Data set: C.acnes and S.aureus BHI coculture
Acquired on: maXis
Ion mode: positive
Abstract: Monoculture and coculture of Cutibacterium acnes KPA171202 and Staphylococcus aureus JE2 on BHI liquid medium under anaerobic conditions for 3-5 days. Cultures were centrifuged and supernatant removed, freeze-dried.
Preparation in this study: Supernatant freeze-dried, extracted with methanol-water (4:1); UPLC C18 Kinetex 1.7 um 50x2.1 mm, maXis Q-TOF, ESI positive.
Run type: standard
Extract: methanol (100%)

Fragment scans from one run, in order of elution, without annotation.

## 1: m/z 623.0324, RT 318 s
mz,intensity
287.948,45
289.944,65
291.939,47
329.958,42
331.954,129
351.961,93
353.956,43
393.971,220
395.967,40
413.977,145
415.973,141
455.988,192
457.984,66
475.994,240
477.989,368
478.988,49
540.006,999
541.009,132
558.016,344
559.018,43
623.032,978

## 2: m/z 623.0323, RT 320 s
mz,intensity
269.936,52
287.947,51
289.944,67
290.928,43
291.939,49
331.954,112
351.960,80
353.957,47
393.971,205
413.977,156
415.973,126
455.988,191
457.983,62
475.994,211
477.989,395
478.987,46
540.006,999
541.007,119
558.017,328
623.032,873

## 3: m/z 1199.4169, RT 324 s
mz,intensity
113.021,60
138.053,73
171.058,95
186.076,130
189.075,238
204.085,999
205.086,123
206.087,63
222.097,97
279.167,63
392.152,171
393.155,119
424.145,93
425.159,68
442.148,62
479.218,58
561.481,53
609.049,54
612.204,54
907.514,65
925.489,67
999.078,52
1046.932,69
1102.405,58
1152.129,72
1191.589,61
1194.197,55
1197.245,61

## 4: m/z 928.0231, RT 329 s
mz,intensity
136.074,67
156.009,42
189.088,54
212.103,42
280.160,43
285.022,143
287.022,42
307.003,999
308.002,44
309.001,301
626.003,60
644.008,145
726.383,40

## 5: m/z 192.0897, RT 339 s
mz,intensity
105.953,55
115.053,278
134.996,52
135.050,145
149.059,97
152.062,64
153.008,75
161.053,60
165.068,352
166.076,93
168.052,52
169.036,129
171.012,314
177.074,53
178.074,98
181.038,55
189.070,999
190.075,674
192.089,786

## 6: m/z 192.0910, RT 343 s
mz,intensity
96.959,104
105.067,107
107.087,104
123.067,131
134.993,116
135.042,374
144.961,171
149.945,107
165.069,941
166.943,108
169.034,203
171.014,335
172.945,123
178.075,196
189.069,863
190.074,680
192.091,999

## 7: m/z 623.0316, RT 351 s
mz,intensity
269.937,45
289.944,72
290.927,41
329.958,43
331.953,120
333.949,41
351.961,97
353.956,54
373.965,45
393.970,231
395.966,40
413.978,145
415.973,127
455.987,195
457.983,67
475.994,250
477.990,386
478.990,40
540.006,991
541.011,112
558.017,345
559.019,46
623.032,999

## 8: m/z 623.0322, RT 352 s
mz,intensity
287.948,40
289.943,72
331.954,115
333.949,46
351.961,75
353.956,56
373.964,45
393.970,246
395.967,48
413.977,139
415.973,145
455.987,201
457.984,66
475.993,235
477.989,421
540.006,999
541.008,117
558.016,338
559.018,43
623.032,980

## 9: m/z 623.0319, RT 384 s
mz,intensity
289.945,64
290.927,49
291.939,45
329.957,50
331.955,123
351.960,89
353.957,44
391.972,42
393.970,223
395.966,51
413.977,167
415.971,158
455.988,186
457.984,65
475.994,228
477.989,392
540.007,999
541.011,107
558.016,304
559.017,41
623.031,854

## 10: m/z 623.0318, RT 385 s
mz,intensity
287.948,47
289.943,60
290.929,40
329.961,42
331.954,125
333.950,43
351.961,80
353.956,53
393.971,215
395.967,42
413.978,149
415.971,139
455.988,205
457.982,62
475.994,238
477.989,380
478.987,41
540.006,999
541.009,116
558.017,354
623.032,879

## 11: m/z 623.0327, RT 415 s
mz,intensity
287.947,51
289.943,65
291.940,42
331.953,126
351.960,90
353.957,49
373.964,40
393.970,219
395.967,48
413.977,161
415.972,131
455.988,211
457.986,54
475.993,234
477.989,401
478.986,56
540.006,999
541.009,135
558.017,312
559.022,42
623.032,996

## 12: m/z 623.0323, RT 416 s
mz,intensity
269.938,50
287.948,47
289.944,59
291.938,51
331.954,115
333.950,41
351.961,98
353.957,48
373.965,41
393.971,233
395.969,41
413.978,122
415.973,129
416.960,40
455.987,207
457.982,71
475.995,231
477.990,359
478.990,49
540.006,999
541.009,117
558.016,319
623.032,998
